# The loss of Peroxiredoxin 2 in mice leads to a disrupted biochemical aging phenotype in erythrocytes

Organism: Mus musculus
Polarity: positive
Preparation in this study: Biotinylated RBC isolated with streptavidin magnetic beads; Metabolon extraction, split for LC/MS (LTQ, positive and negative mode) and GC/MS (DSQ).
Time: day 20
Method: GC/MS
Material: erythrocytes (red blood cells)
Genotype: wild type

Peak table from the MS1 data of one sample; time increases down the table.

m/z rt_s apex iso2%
190.6 834 8.3e4 -
206.1 834 1.2e5 -
343.1 834 1.0e5 -
115.1 834 5.9e4 -
221.1 834 1.5e5 -
355.1 834 1.3e5 -
429.2 835 9.3e4 -
117.1 835 7.3e4 -
146.0 835 6.1e4 -
204.4 835 6.2e4 -
280.6 836 1.8e5 -
177.1 836 7.2e4 -
253.3 836 6.7e4 -
343.3 836 6.2e4 -
72.2 836 1.1e5 -
119.1 836 8.0e4 -
135.1 836 7.1e4 -
146.4 837 8.6e4 -
431.2 837 7.5e4 -
163.0 837 6.4e4 -
415.1 837 7.8e4 -
299.3 837 7.5e4 -
249.2 837 6.9e4 -
326.2 837 7.6e4 -
203.2 837 6.9e4 -
192.5 838 8.4e4 -
72.3 838 1.5e5 -
206.1 838 1.5e5 -
117.0 838 9.8e4 -
135.2 838 7.0e4 -
430.2 839 7.6e4 -
55.1 839 1.1e5 -
146.4 839 1.0e5 -
148.2 839 9.9e4 -
95.2 840 6.1e4 -
68.9 840 6.1e4 -
343.0 840 8.9e4 -
69.2 840 7.2e4 -
71.1 840 6.8e4 -
134.2 840 6.1e4 -
93.1 840 5.9e4 -
325.1 841 1.0e5 -
192.1 841 9.0e4 -
313.3 841 6.1e4 -
146.3 841 8.7e4 -
340.4 841 1.0e5 -
71.9 841 7.1e4 -
326.1 841 6.6e4 -
343.1 842 8.3e4 -
280.6 842 2.1e5 -
268.3 842 6.3e4 -
194.9 843 6.4e4 -
205.5 843 1.0e5 -
190.7 843 8.2e4 -
149.1 843 6.9e4 -
265.0 843 7.7e4 -
197.3 843 7.4e4 -
134.2 843 6.9e4 -
148.4 844 1.0e5 -
132.5 844 7.1e4 -
220.8 844 8.2e4 -
249.0 844 7.1e4 -
430.2 844 6.8e4 -
210.1 844 6.1e4 -
239.0 845 7.0e4 -
326.6 845 6.6e4 -
206.4 846 2.3e5 -
193.1 846 2.1e5 -
415.2 846 6.2e4 -
69.1 846 9.0e4 -
428.9 846 8.6e4 -
313.2 847 6.7e4 -
145.3 847 6.2e4 -
72.5 847 1.8e5 -
134.1 847 6.5e4 -
163.2 847 7.0e4 -
177.0 848 1.0e5 -
148.5 848 7.3e4 -
300.2 848 6.2e4 -
253.1 848 7.2e4 -
131.1 848 6.1e4 -
414.9 849 6.6e4 -
57.1 849 7.1e4 -
179.1 849 6.8e4 -
357.1 849 6.9e4 -
95.3 849 8.5e4 -
326.6 849 7.3e4 -
117.0 850 9.8e4 -
249.2 850 9.8e4 -
67.1 850 7.4e4 -
129.0 850 6.3e4 -
96.9 850 8.5e4 -
326.0 850 7.3e4 -
279.6 850 6.0e4 -
401.1 850 6.0e4 -
205.1 850 1.4e5 -
148.1 850 1.1e5 -
265.1 850 1.1e5 -
56.2 850 6.2e4 -
266.1 850 6.7e4 -
71.1 851 7.8e4 -
119.5 851 6.7e4 -
313.1 851 6.5e4 -
210.3 851 6.6e4 -
339.1 851 6.2e4 -
205.5 852 1.3e5 -
328.1 852 8.8e4 -
192.0 852 1.1e5 -
145.9 852 7.4e4 -
148.9 853 9.7e4 -
356.1 853 9.4e4 -
354.8 853 7.6e4 -
279.0 853 7.1e4 -
223.1 853 7.1e4 -
131.1 853 6.5e4 -
190.7 853 8.6e4 -
129.2 853 7.1e4 -
340.5 854 1.4e5 -
429.9 854 6.7e4 -
72.2 854 1.0e5 -
266.4 854 6.6e4 -
192.2 854 8.1e4 -
105.0 854 6.8e4 -
205.8 854 1.6e5 -
146.6 854 1.2e5 -
295.2 854 7.9e4 -
401.1 854 6.3e4 -
74.7 855 1.1e5 -
313.1 855 8.1e4 -
327.3 855 7.5e4 -
204.4 855 9.1e4 -
210.2 855 7.2e4 -
103.1 855 6.8e4 -
430.3 855 6.5e4 -
87.1 855 6.1e4 -
69.0 855 9.3e4 -
117.0 855 8.8e4 -
190.2 855 8.1e4 -
197.2 855 8.0e4 -
327.0 856 1.2e5 -
251.2 856 8.4e4 -
269.1 856 6.1e4 -
134.0 856 7.8e4 -
280.0 857 1.1e5 -
299.1 857 1.1e5 -
190.5 857 9.3e4 -
284.2 857 8.0e4 -
145.7 857 7.1e4 -
194.2 858 6.4e4 -
222.1 858 6.0e4 -
431.1 858 7.1e4 -
339.6 859 7.2e4 -
249.1 859 9.3e4 -
148.3 859 6.3e4 -
295.1 859 6.1e4 -
116.2 859 6.1e4 -
399.2 859 6.0e4 -
429.7 859 1.0e5 -
145.9 859 8.0e4 -
205.6 860 1.2e5 -
428.5 860 6.9e4 -
254.1 860 6.4e4 -
129.0 860 8.6e4 -
134.3 860 7.2e4 -
337.6 860 6.0e4 -
300.2 860 6.0e4 -
357.3 860 6.0e4 -
399.2 860 6.7e4 -
69.0 860 6.4e4 -
269.0 861 6.5e4 -
162.2 861 7.1e4 -
248.6 861 6.1e4 -
114.8 861 6.8e4 -
222.2 862 6.9e4 -
265.1 862 1.2e5 -
414.9 862 9.6e4 -
119.2 862 6.4e4 -
131.0 862 6.1e4 -
176.7 862 8.5e4 -
211.2 862 7.2e4 -
190.1 862 6.1e4 -
356.1 863 6.0e4 -
146.3 863 1.7e5 -
326.0 863 9.9e4 -
401.2 863 6.8e4 -
95.2 863 7.5e4 -
190.5 864 9.6e4 -
132.5 864 1.2e5 -
221.7 864 6.4e4 -
340.5 864 1.5e5 -
129.0 864 6.9e4 -
279.2 864 6.2e4 -
205.2 865 1.5e5 -
221.1 865 1.9e5 -
77.1 865 8.1e4 -
57.1 865 7.0e4 -
177.1 865 1.1e5 -
328.1 866 7.6e4 -
192.1 866 9.5e4 -
162.9 866 6.4e4 -
284.2 866 6.2e4 -
96.9 867 8.0e4 -
429.3 867 1.0e5 -
415.1 867 8.7e4 -
197.1 867 8.5e4 -
210.1 867 6.6e4 -
194.1 867 8.9e4 -
97.3 868 6.1e4 -
116.9 868 9.6e4 -
129.1 868 7.1e4 -
356.1 868 6.2e4 -
192.6 868 1.0e5 -
279.9 869 6.4e4 -
340.0 869 9.0e4 -
104.8 869 6.8e4 -
269.1 869 6.8e4 -
179.0 869 8.1e4 -
163.1 869 6.5e4 -
164.9 869 6.4e4 -
133.9 869 6.9e4 -
399.1 869 6.1e4 -
205.8 870 2.4e5 -
415.2 870 1.3e5 -
327.2 870 1.3e5 -
195.2 870 9.9e4 -
204.2 870 7.7e4 -
329.0 870 7.2e4 -
76.2 870 6.4e4 -
93.1 871 7.1e4 -
294.9 871 6.4e4 -
88.3 871 7.0e4 -
146.1 871 8.4e4 -
279.1 871 8.0e4 -
401.1 871 7.7e4 -
239.1 872 6.4e4 -
147.9 872 1.6e5 -
115.2 872 6.0e4 -
431.1 872 9.3e4 -
210.3 872 8.4e4 -
192.5 873 1.2e5 -
266.2 873 7.1e4 -
325.2 873 1.5e5 -
264.7 873 1.0e5 -
299.2 873 1.1e5 -
95.2 873 1.1e5 -
248.9 873 9.9e4 -
71.2 873 7.7e4 -
340.6 874 1.8e5 -
221.7 874 7.5e4 -
428.6 874 7.1e4 -
87.1 874 6.6e4 -
179.1 874 6.1e4 -
190.2 874 9.7e4 -
165.1 874 6.9e4 -
146.6 874 2.5e5 -
195.2 874 7.1e4 -
119.2 874 6.6e4 -
205.9 875 2.2e5 -
117.1 875 8.7e4 -
194.2 875 9.6e4 -
279.5 875 6.5e4 -
356.1 876 6.8e4 -
280.5 876 2.2e5 -
204.7 876 1.4e5 -
220.3 876 1.1e5 -
355.5 876 8.8e4 -
220.8 876 1.3e5 -
98.0 876 6.2e4 -
254.2 876 6.5e4 -
340.3 877 9.7e4 -
266.1 877 8.3e4 -
249.1 877 9.1e4 -
97.0 877 8.0e4 -
206.0 877 2.3e5 -
415.4 877 7.0e4 -
253.1 878 1.4e5 -
206.4 878 2.6e5 -
210.1 878 8.6e4 -
202.3 878 6.2e4 -
339.8 878 6.3e4 -
205.4 879 1.8e5 -
265.1 879 1.3e5 -
430.1 879 7.5e4 -
344.1 879 5.9e4 -
324.3 879 8.1e4 -
190.3 879 7.8e4 -
130.9 879 6.1e4 -
430.3 879 1.4e5 -
117.0 879 1.0e5 -
248.7 879 9.8e4 -
222.3 879 6.7e4 -
269.1 879 6.0e4 -
189.3 880 7.8e4 -
121.0 880 7.8e4 -
342.3 880 1.2e5 -
280.0 880 9.4e4 -
432.2 880 6.0e4 -
355.3 880 1.1e5 -
251.1 881 8.0e4 -
131.2 881 7.1e4 -
295.2 881 7.6e4 -
145.8 881 7.4e4 -
195.2 881 6.0e4 -
280.4 882 2.5e5 -
223.0 882 6.9e4 -
371.0 883 1.0e5 -
279.4 883 9.3e4 -
343.2 883 2.6e5 -
357.3 883 1.7e5 -
235.2 883 1.6e5 -
448.7 883 1.2e5 -
62.0 883 7.5e4 -
86.2 883 2.5e5 -
232.3 883 2.4e5 -
356.7 883 1.4e5 -
277.4 883 1.2e5 -
450.0 883 1.1e5 -
87.2 883 1.1e5 -
312.0 883 1.0e5 -
463.7 883 8.7e4 -
62.3 883 7.9e4 -
461.5 883 6.9e4 -
302.3 883 2.5e5 -
372.4 883 2.4e5 -
299.3 883 2.2e5 -
114.2 883 1.8e5 -
140.4 883 1.8e5 -
458.0 883 1.7e5 -
60.1 883 1.4e5 -
350.9 883 1.3e5 -
102.0 883 1.2e5 -
268.2 883 1.1e5 -
431.3 883 8.5e4 -
316.4 883 7.1e4 -
364.9 884 2.5e5 -
168.2 884 2.2e5 -
356.1 884 2.0e5 -
314.4 884 1.9e5 -
182.2 884 1.9e5 -
324.0 884 1.8e5 -
243.3 884 1.7e5 -
258.4 884 1.7e5 -
323.2 884 1.7e5 -
250.3 884 1.3e5 -
455.4 884 1.3e5 -
297.3 884 1.3e5 -
289.3 884 1.2e5 -
312.4 884 1.2e5 -
226.2 884 1.1e5 -
338.5 884 1.1e5 -
430.6 884 1.0e5 -
269.2 884 1.0e5 -
210.1 884 1.0e5 -
415.1 884 1.0e5 -
349.6 884 9.9e4 -
238.7 884 9.6e4 -
441.7 884 9.0e4 -
252.0 884 8.5e4 -
321.6 884 8.3e4 -
440.9 884 8.2e4 -
362.9 884 8.1e4 -
88.1 884 7.6e4 -
309.2 884 7.5e4 -
237.3 884 7.0e4 -
317.2 884 7.0e4 -
296.3 884 6.1e4 -
416.8 884 6.0e4 -
287.3 884 2.5e5 -
244.3 884 2.5e5 -
65.2 884 2.4e5 -
100.2 884 2.4e5 -
271.3 884 2.2e5 -
239.3 884 2.2e5 -
180.2 884 2.2e5 -
242.3 884 2.0e5 -
428.9 884 2.0e5 -
250.1 884 1.9e5 -
272.4 884 1.9e5 -
456.3 884 1.8e5 -
303.2 884 1.7e5 -
298.4 884 1.5e5 -
315.2 884 1.5e5 -
345.4 884 1.3e5 -
240.2 884 1.3e5 -
251.3 884 1.2e5 -
322.4 884 1.2e5 -
362.1 884 1.1e5 -
288.3 884 1.1e5 -
442.2 884 1.1e5 -
441.3 884 1.0e5 -
286.2 884 9.6e4 -
348.8 884 9.1e4 -
316.0 884 8.5e4 -
270.4 884 8.5e4 -
387.3 884 8.1e4 -
454.4 884 7.9e4 -
236.3 884 7.8e4 -
263.2 884 7.7e4 -
451.5 884 7.1e4 -
446.2 884 6.5e4 -
